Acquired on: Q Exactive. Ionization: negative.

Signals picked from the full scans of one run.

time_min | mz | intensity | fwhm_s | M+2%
7.21 | 232.047 | 7.1e4 | 32 | -
7.21 | 447.059 | 7.1e4 | 9 | -
7.21 | 260.049 | 7.0e4 | 9 | -
7.21 | 244.047 | 6.4e4 | 13 | -
7.21 | 127.040 | 5.8e4 | 7 | -
7.21 | 237.062 | 5.8e4 | 9 | -
7.21 | 251.078 | 5.6e4 | 15 | -
7.21 | 258.051 | 5.5e4 | 8 | -
7.21 | 345.058 | 5.3e4 | 6 | -
7.21 | 336.094 | 5.2e4 | 9 | -
7.21 | 246.031 | 4.8e4 | 4 | -
7.23 | 407.065 | 5.7e5 | 7 | -
7.23 | 293.052 | 2.3e5 | 9 | -
7.23 | 468.105 | 1.9e5 | 7 | -
7.23 | 320.100 | 1.7e5 | 13 | -
7.23 | 493.101 | 1.5e5 | 27 | -
7.23 | 226.047 | 8.8e4 | 9 | -
7.23 | 283.058 | 8.7e4 | 10 | -
7.23 | 403.070 | 8.3e4 | 12 | -
7.23 | 418.068 | 5.6e4 | 12 | -
7.24 | 169.015 | 5.5e5 | 9 | -
7.24 | 393.084 | 5.3e5 | 9 | -
7.24 | 323.063 | 4.8e5 | 12 | -
7.24 | 127.004 | 3.4e5 | 12 | -
7.24 | 394.069 | 3.1e5 | 12 | -
7.24 | 189.041 | 3.0e5 | 10 | -
7.24 | 221.067 | 2.9e5 | 12 | -
7.24 | 319.049 | 2.8e5 | 6 | -
7.24 | 207.051 | 2.7e5 | 34 | -
7.24 | 351.075 | 2.5e5 | 15 | -
7.24 | 176.020 | 2.3e5 | 15 | -
7.24 | 143.035 | 1.9e5 | 9 | -
7.24 | 124.004 | 1.8e5 | 7 | -
7.24 | 132.030 | 1.7e5 | 9 | -
7.24 | 321.065 | 1.5e5 | 10 | -
7.24 | 186.017 | 1.3e5 | 9 | -
7.24 | 406.068 | 1.2e5 | 6 | -
7.24 | 218.067 | 1.2e5 | 9 | -
7.24 | 178.044 | 9.6e4 | 85 | -
7.24 | 249.062 | 9.4e4 | 15 | -
